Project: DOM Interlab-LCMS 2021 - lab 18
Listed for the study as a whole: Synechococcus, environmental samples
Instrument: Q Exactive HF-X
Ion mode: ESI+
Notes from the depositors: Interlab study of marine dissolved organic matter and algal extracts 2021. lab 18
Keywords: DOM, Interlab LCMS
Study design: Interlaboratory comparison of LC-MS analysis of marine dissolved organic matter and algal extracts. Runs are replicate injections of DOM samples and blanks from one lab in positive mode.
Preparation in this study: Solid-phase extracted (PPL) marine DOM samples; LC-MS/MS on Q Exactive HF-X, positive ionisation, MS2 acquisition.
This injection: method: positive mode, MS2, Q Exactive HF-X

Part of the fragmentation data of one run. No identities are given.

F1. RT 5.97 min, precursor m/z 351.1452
mz 173.096 intens 305
mz 175.075 intens 332
mz 185.096 intens 298
mz 187.112 intens 313
mz 189.091 intens 394
mz 201.091 intens 362
mz 201.128 intens 305
mz 203.107 intens 405
mz 213.091 intens 376
mz 215.106 intens 499
mz 217.086 intens 347
mz 217.123 intens 333
mz 219.101 intens 310
mz 227.107 intens 423
mz 229.123 intens 482
mz 231.102 intens 423
mz 233.117 intens 354
mz 243.101 intens 301
mz 245.093 intens 305
mz 245.117 intens 453
mz 258.112 intens 331
mz 259.096 intens 319
mz 271.133 intens 305
mz 273.112 intens 502
mz 275.127 intens 324
mz 287.128 intens 308
mz 289.144 intens 429
mz 291.120 intens 345
mz 305.138 intens 477
mz 317.138 intens 353
mz 318.133 intens 999
mz 333.132 intens 616
mz 333.168 intens 440
mz 335.149 intens 464
mz 349.125 intens 537
mz 349.165 intens 471

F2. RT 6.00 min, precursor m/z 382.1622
mz 157.101 intens 567
mz 161.096 intens 551
mz 173.096 intens 580
mz 187.112 intens 571
mz 189.091 intens 641
mz 199.112 intens 619
mz 201.091 intens 628
mz 203.106 intens 621
mz 217.087 intens 541
mz 217.122 intens 679
mz 219.102 intens 596
mz 229.122 intens 549
mz 231.102 intens 713
mz 245.117 intens 647
mz 247.097 intens 562
mz 259.096 intens 567
mz 259.133 intens 553
mz 261.113 intens 745
mz 273.112 intens 545
mz 287.127 intens 621
mz 289.107 intens 717
mz 291.122 intens 734
mz 303.158 intens 565
mz 305.138 intens 992
mz 307.117 intens 839
mz 319.152 intens 652
mz 321.130 intens 604
mz 333.133 intens 742
mz 347.148 intens 583
mz 349.128 intens 922
mz 349.164 intens 999
mz 351.144 intens 922
mz 365.158 intens 772
mz 367.136 intens 839
mz 367.175 intens 769
mz 369.154 intens 559

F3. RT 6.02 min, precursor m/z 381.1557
mz 173.097 intens 359
mz 189.091 intens 334
mz 199.112 intens 311
mz 201.091 intens 403
mz 203.106 intens 423
mz 215.107 intens 431
mz 217.086 intens 344
mz 229.086 intens 302
mz 229.122 intens 419
mz 233.118 intens 318
mz 241.123 intens 343
mz 243.102 intens 386
mz 245.117 intens 374
mz 257.117 intens 450
mz 259.133 intens 317
mz 261.112 intens 423
mz 275.127 intens 332
mz 285.112 intens 407
mz 287.127 intens 345
mz 301.144 intens 346
mz 303.122 intens 603
mz 317.138 intens 375
mz 319.153 intens 452
mz 321.130 intens 308
mz 331.118 intens 315
mz 345.133 intens 371
mz 345.170 intens 362
mz 347.148 intens 557
mz 348.143 intens 306
mz 349.125 intens 414
mz 350.123 intens 320
mz 362.161 intens 320
mz 363.143 intens 608
mz 363.179 intens 314
mz 365.159 intens 468
mz 381.150 intens 999

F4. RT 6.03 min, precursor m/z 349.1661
mz 157.101 intens 244
mz 159.080 intens 241
mz 173.096 intens 248
mz 185.096 intens 268
mz 189.091 intens 219
mz 199.112 intens 274
mz 201.091 intens 299
mz 203.107 intens 228
mz 213.091 intens 258
mz 215.107 intens 337
mz 217.122 intens 214
mz 227.107 intens 221
mz 229.087 intens 216
mz 229.122 intens 296
mz 231.102 intens 240
mz 241.123 intens 222
mz 243.102 intens 311
mz 243.138 intens 264
mz 245.117 intens 279
mz 257.117 intens 295
mz 271.097 intens 297
mz 271.133 intens 300
mz 273.112 intens 231
mz 275.127 intens 253
mz 285.148 intens 250
mz 287.127 intens 238
mz 287.164 intens 215
mz 289.107 intens 317
mz 289.142 intens 320
mz 303.122 intens 248
mz 303.158 intens 322
mz 331.116 intens 244
mz 331.153 intens 410
mz 333.170 intens 248
mz 347.146 intens 365
mz 349.161 intens 999

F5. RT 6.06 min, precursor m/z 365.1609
mz 122.055 intens 290
mz 157.101 intens 193
mz 159.081 intens 218
mz 163.075 intens 184
mz 173.096 intens 276
mz 177.091 intens 189
mz 185.096 intens 211
mz 187.112 intens 202
mz 201.091 intens 247
mz 203.107 intens 248
mz 213.091 intens 237
mz 215.107 intens 230
mz 217.086 intens 224
mz 227.107 intens 234
mz 229.086 intens 214
mz 229.123 intens 228
mz 231.102 intens 201
mz 241.122 intens 210
mz 243.102 intens 226
mz 245.118 intens 201
mz 257.117 intens 228
mz 259.133 intens 219
mz 273.112 intens 241
mz 285.149 intens 194
mz 287.127 intens 370
mz 301.143 intens 256
mz 303.121 intens 194
mz 303.158 intens 226
mz 305.136 intens 253
mz 319.153 intens 234
mz 329.139 intens 216
mz 331.153 intens 229
mz 347.148 intens 413
mz 349.164 intens 195
mz 363.141 intens 339
mz 365.157 intens 999

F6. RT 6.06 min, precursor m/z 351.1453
mz 157.101 intens 201
mz 159.081 intens 218
mz 163.075 intens 199
mz 173.096 intens 250
mz 175.075 intens 231
mz 185.096 intens 205
mz 187.112 intens 257
mz 189.091 intens 256
mz 201.091 intens 265
mz 203.107 intens 300
mz 213.091 intens 228
mz 215.107 intens 325
mz 217.086 intens 210
mz 217.122 intens 206
mz 227.107 intens 277
mz 229.122 intens 273
mz 231.102 intens 322
mz 245.117 intens 317
mz 257.117 intens 236
mz 259.133 intens 236
mz 271.133 intens 275
mz 273.112 intens 356
mz 273.148 intens 213
mz 275.128 intens 206
mz 287.128 intens 232
mz 289.144 intens 244
mz 291.123 intens 239
mz 305.138 intens 363
mz 317.137 intens 253
mz 319.115 intens 202
mz 333.132 intens 407
mz 333.169 intens 237
mz 335.148 intens 433
mz 349.125 intens 321
mz 349.162 intens 330
mz 351.140 intens 999

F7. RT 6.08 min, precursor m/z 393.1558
mz 86.097 intens 202
mz 109.065 intens 150
mz 173.096 intens 140
mz 180.102 intens 142
mz 185.165 intens 183
mz 199.112 intens 147
mz 201.091 intens 143
mz 211.112 intens 143
mz 215.106 intens 152
mz 227.107 intens 228
mz 241.086 intens 140
mz 241.123 intens 199
mz 243.102 intens 145
mz 245.117 intens 174
mz 255.101 intens 176
mz 257.117 intens 143
mz 269.117 intens 181
mz 269.153 intens 142
mz 271.133 intens 153
mz 287.127 intens 218
mz 313.143 intens 153
mz 315.123 intens 249
mz 317.136 intens 146
mz 329.138 intens 152
mz 331.153 intens 243
mz 333.131 intens 163
mz 347.148 intens 170
mz 359.147 intens 210
mz 361.126 intens 158
mz 375.142 intens 275
mz 375.180 intens 156
mz 377.158 intens 233
mz 391.135 intens 205
mz 391.175 intens 180
mz 391.267 intens 156
mz 393.153 intens 999

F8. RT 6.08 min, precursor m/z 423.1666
mz 83.050 intens 143
mz 121.065 intens 142
mz 177.091 intens 142
mz 201.091 intens 149
mz 215.107 intens 140
mz 227.107 intens 146
mz 229.123 intens 150
mz 231.102 intens 139
mz 239.106 intens 172
mz 241.122 intens 155
mz 253.122 intens 138
mz 257.118 intens 142
mz 269.117 intens 160
mz 271.132 intens 143
mz 283.133 intens 179
mz 285.112 intens 166
mz 287.127 intens 167
mz 299.128 intens 201
mz 301.106 intens 142
mz 327.122 intens 140
mz 329.138 intens 200
mz 331.116 intens 161
mz 343.154 intens 217
mz 345.133 intens 226
mz 359.148 intens 158
mz 361.165 intens 164
mz 375.143 intens 158
mz 377.158 intens 146
mz 387.145 intens 160
mz 389.159 intens 245
mz 391.139 intens 164
mz 405.154 intens 295
mz 407.171 intens 252
mz 421.147 intens 312
mz 421.184 intens 221
mz 423.163 intens 999

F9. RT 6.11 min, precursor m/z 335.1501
mz 157.101 intens 230
mz 159.080 intens 184
mz 161.096 intens 184
mz 171.117 intens 188
mz 173.096 intens 233
mz 187.112 intens 237
mz 189.091 intens 244
mz 191.107 intens 178
mz 201.091 intens 252
mz 203.107 intens 200
mz 213.091 intens 211
mz 213.128 intens 189
mz 215.107 intens 298
mz 217.086 intens 201
mz 227.107 intens 180
mz 229.086 intens 211
mz 229.122 intens 314
mz 231.102 intens 239
mz 243.102 intens 195
mz 245.117 intens 207
mz 257.081 intens 184
mz 257.117 intens 344
mz 259.096 intens 198
mz 259.132 intens 207
mz 261.112 intens 193
mz 271.133 intens 226
mz 273.111 intens 188
mz 273.148 intens 246
mz 275.091 intens 194
mz 275.128 intens 311
mz 289.143 intens 317
mz 317.137 intens 346
mz 333.130 intens 220
mz 333.170 intens 246
mz 333.207 intens 465
mz 335.146 intens 999

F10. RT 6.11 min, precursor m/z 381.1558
mz 83.050 intens 222
mz 173.096 intens 295
mz 189.091 intens 287
mz 199.112 intens 336
mz 203.107 intens 221
mz 205.086 intens 223
mz 213.091 intens 217
mz 215.107 intens 284
mz 217.086 intens 221
mz 217.123 intens 218
mz 227.107 intens 224
mz 229.122 intens 286
mz 231.102 intens 244
mz 241.123 intens 233
mz 243.101 intens 329
mz 245.117 intens 274
mz 257.117 intens 262
mz 259.133 intens 218
mz 261.112 intens 254
mz 271.133 intens 218
mz 285.112 intens 262
mz 285.149 intens 220
mz 287.128 intens 263
mz 289.107 intens 271
mz 301.143 intens 254
mz 303.122 intens 277
mz 317.138 intens 257
mz 319.154 intens 306
mz 321.130 intens 258
mz 331.117 intens 243
mz 345.131 intens 255
mz 347.148 intens 418
mz 363.142 intens 418
mz 363.180 intens 295
mz 365.159 intens 557
mz 381.151 intens 999

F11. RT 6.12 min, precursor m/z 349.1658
mz 157.101 intens 207
mz 159.081 intens 199
mz 171.117 intens 196
mz 173.096 intens 285
mz 185.096 intens 326
mz 187.112 intens 213
mz 189.091 intens 217
mz 199.112 intens 239
mz 201.091 intens 321
mz 203.107 intens 231
mz 213.091 intens 198
mz 215.107 intens 316
mz 227.107 intens 278
mz 229.086 intens 248
mz 229.122 intens 288
mz 243.102 intens 279
mz 243.138 intens 314
mz 245.118 intens 327
mz 257.117 intens 282
mz 259.133 intens 196
mz 271.096 intens 250
mz 271.133 intens 320
mz 273.112 intens 255
mz 285.149 intens 242
mz 287.127 intens 255
mz 287.164 intens 199
mz 289.106 intens 287
mz 289.142 intens 257
mz 303.122 intens 209
mz 303.157 intens 263
mz 305.138 intens 225
mz 331.116 intens 272
mz 331.153 intens 442
mz 333.132 intens 229
mz 347.146 intens 384
mz 349.162 intens 999

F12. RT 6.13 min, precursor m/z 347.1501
mz 147.081 intens 136
mz 157.101 intens 151
mz 171.117 intens 140
mz 173.096 intens 166
mz 185.096 intens 156
mz 187.112 intens 131
mz 197.096 intens 142
mz 199.076 intens 133
mz 199.112 intens 217
mz 201.091 intens 162
mz 211.112 intens 137
mz 213.091 intens 223
mz 213.128 intens 154
mz 215.107 intens 211
mz 217.122 intens 139
mz 227.107 intens 247
mz 229.123 intens 178
mz 241.086 intens 149
mz 241.122 intens 241
mz 243.102 intens 200
mz 243.138 intens 161
mz 245.117 intens 157
mz 255.101 intens 148
mz 255.138 intens 165
mz 257.117 intens 147
mz 259.133 intens 152
mz 269.117 intens 228
mz 273.111 intens 147
mz 283.133 intens 132
mz 285.149 intens 210
mz 287.127 intens 289
mz 289.106 intens 135
mz 301.143 intens 252
mz 329.139 intens 308
mz 331.154 intens 167
mz 347.146 intens 999

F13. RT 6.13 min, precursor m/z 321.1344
mz 145.101 intens 195
mz 147.081 intens 174
mz 157.101 intens 189
mz 159.081 intens 205
mz 161.096 intens 186
mz 171.117 intens 183
mz 173.096 intens 264
mz 175.076 intens 172
mz 185.096 intens 162
mz 187.075 intens 157
mz 187.112 intens 216
mz 189.091 intens 217
mz 199.112 intens 184
mz 201.091 intens 246
mz 201.127 intens 162
mz 203.107 intens 201
mz 215.107 intens 285
mz 217.086 intens 185
mz 217.122 intens 238
mz 229.086 intens 190
mz 229.122 intens 155
mz 231.102 intens 171
mz 233.117 intens 186
mz 243.102 intens 231
mz 245.117 intens 218
mz 259.133 intens 223
mz 261.112 intens 255
mz 275.128 intens 249
mz 289.104 intens 164
mz 303.122 intens 260
mz 303.159 intens 257
mz 305.138 intens 166
mz 319.071 intens 290
mz 319.115 intens 168
mz 319.151 intens 349
mz 321.132 intens 999

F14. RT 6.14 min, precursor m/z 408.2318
mz 93.070 intens 20
mz 119.086 intens 17
mz 131.085 intens 17
mz 133.101 intens 17
mz 154.086 intens 21
mz 159.081 intens 14
mz 159.117 intens 17
mz 161.096 intens 15
mz 171.117 intens 14
mz 173.096 intens 15
mz 215.107 intens 15
mz 225.091 intens 14
mz 241.122 intens 20
mz 243.101 intens 15
mz 255.102 intens 18
mz 255.138 intens 14
mz 257.118 intens 19
mz 269.117 intens 17
mz 271.096 intens 14
mz 283.133 intens 16
mz 285.112 intens 14
mz 287.127 intens 18
mz 297.112 intens 15
mz 301.107 intens 14
mz 303.123 intens 15
mz 313.143 intens 16
mz 329.137 intens 19
mz 331.117 intens 14
mz 347.148 intens 15
mz 357.133 intens 14
mz 372.253 intens 15
mz 373.165 intens 20
mz 389.158 intens 20
mz 391.137 intens 17
mz 391.175 intens 22
mz 408.230 intens 999

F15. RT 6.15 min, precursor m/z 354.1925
mz 88.040 intens 985
mz 145.101 intens 432
mz 161.096 intens 427
mz 173.096 intens 465
mz 175.076 intens 546
mz 175.112 intens 600
mz 187.112 intens 427
mz 189.091 intens 567
mz 201.091 intens 525
mz 203.107 intens 999
mz 205.122 intens 431
mz 215.107 intens 598
mz 217.086 intens 615
mz 217.122 intens 466
mz 219.102 intens 556
mz 231.102 intens 559
mz 233.117 intens 659
mz 247.096 intens 447
mz 247.133 intens 445
mz 257.118 intens 553
mz 259.097 intens 429
mz 262.107 intens 547
mz 275.092 intens 438
mz 275.128 intens 632
mz 277.107 intens 600
mz 293.101 intens 516
mz 293.138 intens 693
mz 294.134 intens 454
mz 303.122 intens 500
mz 319.153 intens 628
mz 321.132 intens 731
mz 322.128 intens 590
mz 335.147 intens 498
mz 337.126 intens 551
mz 337.163 intens 760
mz 354.189 intens 650

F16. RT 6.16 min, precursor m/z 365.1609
mz 157.101 intens 239
mz 173.096 intens 225
mz 175.076 intens 190
mz 177.091 intens 204
mz 185.096 intens 189
mz 187.112 intens 258
mz 189.091 intens 213
mz 199.112 intens 275
mz 201.091 intens 229
mz 203.107 intens 216
mz 215.107 intens 213
mz 227.107 intens 236
mz 229.122 intens 234
mz 231.102 intens 261
mz 241.122 intens 256
mz 243.102 intens 203
mz 243.138 intens 250
mz 245.118 intens 229
mz 257.117 intens 193
mz 259.133 intens 262
mz 269.117 intens 192
mz 271.133 intens 196
mz 273.112 intens 199
mz 287.128 intens 341
mz 289.107 intens 199
mz 301.143 intens 244
mz 303.158 intens 265
mz 305.137 intens 263
mz 319.152 intens 237
mz 329.138 intens 212
mz 331.153 intens 246
mz 347.148 intens 460
mz 349.164 intens 260
mz 363.141 intens 369
mz 363.177 intens 201
mz 365.157 intens 999

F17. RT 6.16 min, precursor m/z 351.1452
mz 157.101 intens 209
mz 161.096 intens 219
mz 173.096 intens 278
mz 175.075 intens 205
mz 185.096 intens 282
mz 187.112 intens 232
mz 189.092 intens 225
mz 199.112 intens 243
mz 201.091 intens 267
mz 203.107 intens 237
mz 213.091 intens 234
mz 215.107 intens 263
mz 217.087 intens 230
mz 217.122 intens 204
mz 227.107 intens 236
mz 229.086 intens 248
mz 229.122 intens 306
mz 231.102 intens 351
mz 243.102 intens 216
mz 243.138 intens 248
mz 245.117 intens 408
mz 271.132 intens 231
mz 273.112 intens 362
mz 275.126 intens 197
mz 287.128 intens 224
mz 289.143 intens 327
mz 291.121 intens 317
mz 305.137 intens 280
mz 317.138 intens 208
mz 319.116 intens 219
mz 333.131 intens 321
mz 333.168 intens 293
mz 335.148 intens 284
mz 349.125 intens 360
mz 349.160 intens 331
mz 351.141 intens 999

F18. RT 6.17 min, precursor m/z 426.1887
mz 83.050 intens 533
mz 102.092 intens 546
mz 109.065 intens 491
mz 135.081 intens 517
mz 163.075 intens 593
mz 167.070 intens 531
mz 173.096 intens 551
mz 175.075 intens 552
mz 189.091 intens 565
mz 193.086 intens 534
mz 203.107 intens 489
mz 215.107 intens 560
mz 225.128 intens 504
mz 227.107 intens 474
mz 229.086 intens 546
mz 229.122 intens 627
mz 231.102 intens 552
mz 243.102 intens 487
mz 245.117 intens 670
mz 257.117 intens 643
mz 273.112 intens 759
mz 287.127 intens 560
mz 289.107 intens 592
mz 289.143 intens 540
mz 315.122 intens 550
mz 317.138 intens 528
mz 319.117 intens 540
mz 331.117 intens 538
mz 331.154 intens 526
mz 333.132 intens 634
mz 351.144 intens 557
mz 361.128 intens 539
mz 365.158 intens 608
mz 379.140 intens 589
mz 393.154 intens 999
mz 411.165 intens 765

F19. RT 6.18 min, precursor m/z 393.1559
mz 109.065 intens 185
mz 199.112 intens 168
mz 201.091 intens 153
mz 213.091 intens 156
mz 215.107 intens 151
mz 217.086 intens 146
mz 227.107 intens 211
mz 229.086 intens 164
mz 229.123 intens 183
mz 231.102 intens 150
mz 241.122 intens 157
mz 243.101 intens 153
mz 245.117 intens 182
mz 255.101 intens 177
mz 269.117 intens 167
mz 271.133 intens 162
mz 285.112 intens 144
mz 285.148 intens 166
mz 287.128 intens 208
mz 299.127 intens 180
mz 301.142 intens 158
mz 303.122 intens 144
mz 313.143 intens 185
mz 315.122 intens 236
mz 317.138 intens 192
mz 329.137 intens 146
mz 331.152 intens 185
mz 333.132 intens 200
mz 347.147 intens 161
mz 359.147 intens 164
mz 361.126 intens 172
mz 375.143 intens 319
mz 377.158 intens 290
mz 391.135 intens 177
mz 391.172 intens 262
mz 393.152 intens 999

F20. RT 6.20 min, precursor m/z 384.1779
mz 109.065 intens 421
mz 145.101 intens 428
mz 163.075 intens 435
mz 167.070 intens 510
mz 173.096 intens 438
mz 185.096 intens 437
mz 189.091 intens 446
mz 190.159 intens 470
mz 201.091 intens 495
mz 203.107 intens 570
mz 205.086 intens 440
mz 213.091 intens 499
mz 215.107 intens 451
mz 219.101 intens 476
mz 225.090 intens 448
mz 225.127 intens 434
mz 229.122 intens 522
mz 231.102 intens 592
mz 233.117 intens 435
mz 241.122 intens 445
mz 251.107 intens 434
mz 261.112 intens 424
mz 265.122 intens 465
mz 267.101 intens 462
mz 267.138 intens 509
mz 271.133 intens 469
mz 281.117 intens 659
mz 291.122 intens 638
mz 305.137 intens 461
mz 319.117 intens 539
mz 323.148 intens 461
mz 325.145 intens 508
mz 337.127 intens 676
mz 341.138 intens 463
mz 351.143 intens 999
mz 369.154 intens 533

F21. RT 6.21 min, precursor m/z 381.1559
mz 109.065 intens 274
mz 163.075 intens 258
mz 173.097 intens 294
mz 189.091 intens 317
mz 199.112 intens 309
mz 215.107 intens 426
mz 217.086 intens 297
mz 229.122 intens 284
mz 231.102 intens 331
mz 231.138 intens 262
mz 241.123 intens 263
mz 243.102 intens 445
mz 245.118 intens 315
mz 257.117 intens 385
mz 259.134 intens 296
mz 261.113 intens 344
mz 271.096 intens 301
mz 275.129 intens 269
mz 285.111 intens 282
mz 287.127 intens 388
mz 289.107 intens 316
mz 289.143 intens 298
mz 301.143 intens 362
mz 303.122 intens 543
mz 305.137 intens 320
mz 317.139 intens 282
mz 319.153 intens 337
mz 321.132 intens 279
mz 331.117 intens 294
mz 345.132 intens 276
mz 345.168 intens 374
mz 347.147 intens 336
mz 363.142 intens 535
mz 363.181 intens 334
mz 365.159 intens 537
mz 381.151 intens 999

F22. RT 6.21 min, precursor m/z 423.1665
mz 189.091 intens 164
mz 199.112 intens 169
mz 225.091 intens 165
mz 241.122 intens 163
mz 243.102 intens 183
mz 245.118 intens 182
mz 255.102 intens 177
mz 257.117 intens 165
mz 269.117 intens 208
mz 271.133 intens 189
mz 283.133 intens 182
mz 285.112 intens 196
mz 287.128 intens 182
mz 299.127 intens 221
mz 301.143 intens 168
mz 303.122 intens 181
mz 313.106 intens 193
mz 313.143 intens 168
mz 317.138 intens 169
mz 327.124 intens 206
mz 329.138 intens 273
mz 343.154 intens 220
mz 345.133 intens 224
mz 347.148 intens 177
mz 359.147 intens 195
mz 373.127 intens 232
mz 377.158 intens 179
mz 387.145 intens 250
mz 387.179 intens 174
mz 389.159 intens 326
mz 405.154 intens 383
mz 405.191 intens 208
mz 407.169 intens 284
mz 421.150 intens 346
mz 421.185 intens 319
mz 423.163 intens 999

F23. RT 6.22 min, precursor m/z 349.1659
mz 157.101 intens 526
mz 171.117 intens 442
mz 173.096 intens 572
mz 185.096 intens 569
mz 187.112 intens 428
mz 189.091 intens 482
mz 199.112 intens 497
mz 201.091 intens 577
mz 201.127 intens 443
mz 203.107 intens 473
mz 213.092 intens 496
mz 215.107 intens 577
mz 217.123 intens 442
mz 227.107 intens 563
mz 229.086 intens 515
mz 229.122 intens 704
mz 231.102 intens 514
mz 241.122 intens 445
mz 243.102 intens 646
mz 243.138 intens 583
mz 245.117 intens 609
mz 257.117 intens 441
mz 271.096 intens 422
mz 271.133 intens 594
mz 273.112 intens 520
mz 287.128 intens 518
mz 289.107 intens 714
mz 289.143 intens 593
mz 291.123 intens 463
mz 303.122 intens 514
mz 303.159 intens 621
mz 331.116 intens 429
mz 331.153 intens 817
mz 333.132 intens 526
mz 333.168 intens 429
mz 347.147 intens 999

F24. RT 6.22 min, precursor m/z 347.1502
mz 149.060 intens 128
mz 171.117 intens 156
mz 173.096 intens 157
mz 183.117 intens 130
mz 187.112 intens 143
mz 199.112 intens 174
mz 201.091 intens 157
mz 211.112 intens 150
mz 213.091 intens 145
mz 213.127 intens 130
mz 215.107 intens 161
mz 225.127 intens 151
mz 227.107 intens 224
mz 229.086 intens 136
mz 229.122 intens 190
mz 241.122 intens 237
mz 243.102 intens 164
mz 255.101 intens 138
mz 255.137 intens 132
mz 257.117 intens 178
mz 259.133 intens 130
mz 269.116 intens 193
mz 271.096 intens 137
mz 271.133 intens 145
mz 273.112 intens 149
mz 283.131 intens 129
mz 285.148 intens 188
mz 287.090 intens 141
mz 287.127 intens 285
mz 301.143 intens 255
mz 303.159 intens 146
mz 329.139 intens 181
mz 329.175 intens 151
mz 331.154 intens 146
mz 345.167 intens 182
mz 347.146 intens 999

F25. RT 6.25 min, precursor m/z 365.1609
mz 135.081 intens 188
mz 157.102 intens 194
mz 159.117 intens 186
mz 173.096 intens 219
mz 185.096 intens 209
mz 187.112 intens 195
mz 189.091 intens 229
mz 199.112 intens 262
mz 201.091 intens 248
mz 203.107 intens 218
mz 215.107 intens 247
mz 217.087 intens 190
mz 227.107 intens 272
mz 229.086 intens 195
mz 229.123 intens 215
mz 231.102 intens 242
mz 241.122 intens 246
mz 243.101 intens 224
mz 243.138 intens 190
mz 245.118 intens 265
mz 257.117 intens 199
mz 259.133 intens 302
mz 285.149 intens 195
mz 287.127 intens 273
mz 301.144 intens 256
mz 303.120 intens 192
mz 303.158 intens 202
mz 305.136 intens 268
mz 319.151 intens 237
mz 331.154 intens 230
mz 347.148 intens 418
mz 347.184 intens 189
mz 349.164 intens 301
mz 363.140 intens 351
mz 363.177 intens 233
mz 365.157 intens 999

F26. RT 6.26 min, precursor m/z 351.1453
mz 119.086 intens 209
mz 157.101 intens 210
mz 159.117 intens 212
mz 173.096 intens 273
mz 187.112 intens 248
mz 189.091 intens 265
mz 201.091 intens 270
mz 201.128 intens 207
mz 203.107 intens 276
mz 213.091 intens 244
mz 215.107 intens 304
mz 217.087 intens 206
mz 217.123 intens 236
mz 227.107 intens 280
mz 229.122 intens 296
mz 231.102 intens 328
mz 243.102 intens 219
mz 243.138 intens 223
mz 245.117 intens 333
mz 259.096 intens 289
mz 259.133 intens 213
mz 271.133 intens 227
mz 273.112 intens 266
mz 275.128 intens 246
mz 287.128 intens 214
mz 289.143 intens 277
mz 291.122 intens 350
mz 305.138 intens 266
mz 317.138 intens 300
mz 319.116 intens 222
mz 333.133 intens 437
mz 333.168 intens 312
mz 335.149 intens 323
mz 349.125 intens 234
mz 349.161 intens 334
mz 351.141 intens 999

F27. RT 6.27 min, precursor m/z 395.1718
mz 173.096 intens 268
mz 177.091 intens 270
mz 187.112 intens 269
mz 201.091 intens 288
mz 211.112 intens 280
mz 213.128 intens 279
mz 215.107 intens 340
mz 227.107 intens 281
mz 229.122 intens 425
mz 231.102 intens 366
mz 243.102 intens 279
mz 255.138 intens 282
mz 257.117 intens 362
mz 271.097 intens 279
mz 271.132 intens 285
mz 273.112 intens 284
mz 285.112 intens 315
mz 287.127 intens 314
mz 289.143 intens 289
mz 299.128 intens 377
mz 301.143 intens 355
mz 303.122 intens 356
mz 315.159 intens 396
mz 317.138 intens 427
mz 319.117 intens 314
mz 331.153 intens 407
mz 333.132 intens 270
mz 333.168 intens 273
mz 345.133 intens 376
mz 359.149 intens 470
mz 361.128 intens 339
mz 361.163 intens 518
mz 377.160 intens 710
mz 379.138 intens 342
mz 379.175 intens 538
mz 395.167 intens 999

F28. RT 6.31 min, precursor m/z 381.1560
mz 173.096 intens 377
mz 187.112 intens 312
mz 199.112 intens 305
mz 203.106 intens 320
mz 215.107 intens 451
mz 217.086 intens 329
mz 217.123 intens 339
mz 219.102 intens 321
mz 227.107 intens 298
mz 229.086 intens 322
mz 229.122 intens 311
mz 241.123 intens 303
mz 243.101 intens 390
mz 245.117 intens 303
mz 257.117 intens 326
mz 259.133 intens 431
mz 261.112 intens 414
mz 275.128 intens 418
mz 285.148 intens 292
mz 287.128 intens 421
mz 289.107 intens 326
mz 301.144 intens 388
mz 303.122 intens 518
mz 317.137 intens 328
mz 319.153 intens 419
mz 321.130 intens 351
mz 335.147 intens 325
mz 345.133 intens 336
mz 345.169 intens 365
mz 347.148 intens 563
mz 349.125 intens 348
mz 363.142 intens 693
mz 363.180 intens 480
mz 365.159 intens 609
mz 379.173 intens 321
mz 381.151 intens 999

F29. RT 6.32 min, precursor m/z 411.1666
mz 173.096 intens 395
mz 189.091 intens 394
mz 203.107 intens 490
mz 211.112 intens 371
mz 215.107 intens 414
mz 227.106 intens 386
mz 229.086 intens 390
mz 229.122 intens 384
mz 243.102 intens 430
mz 245.118 intens 395
mz 271.133 intens 589
mz 273.112 intens 500
mz 287.128 intens 474
mz 289.143 intens 372
mz 299.128 intens 378
mz 301.107 intens 428
mz 301.142 intens 380
mz 303.122 intens 401
mz 315.123 intens 504
mz 317.138 intens 543
mz 329.139 intens 369
mz 331.154 intens 527
mz 333.132 intens 697
mz 335.146 intens 368
mz 345.133 intens 369
mz 347.148 intens 440
mz 349.164 intens 541
mz 361.127 intens 505
mz 363.144 intens 458
mz 375.143 intens 890
mz 375.180 intens 378
mz 377.123 intens 389
mz 377.160 intens 999
mz 378.157 intens 360
mz 393.152 intens 935
mz 395.170 intens 707

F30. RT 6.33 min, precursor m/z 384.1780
mz 135.081 intens 596
mz 147.081 intens 599
mz 157.101 intens 690
mz 161.096 intens 619
mz 173.097 intens 567
mz 175.076 intens 588
mz 177.091 intens 608
mz 185.096 intens 631
mz 187.075 intens 641
mz 191.107 intens 603
mz 197.097 intens 569
mz 201.091 intens 631
mz 203.107 intens 567
mz 205.086 intens 559
mz 213.091 intens 588
mz 215.107 intens 730
mz 217.086 intens 576
mz 229.086 intens 590
mz 229.123 intens 559
mz 231.102 intens 591
mz 239.107 intens 669
mz 245.118 intens 563
mz 253.122 intens 589
mz 259.096 intens 617
mz 267.102 intens 571
mz 281.118 intens 664
mz 291.122 intens 703
mz 319.117 intens 613
mz 323.149 intens 578
mz 325.146 intens 598
mz 327.123 intens 839
mz 337.127 intens 822
mz 341.138 intens 720
mz 341.175 intens 617
mz 351.143 intens 999
mz 384.182 intens 851
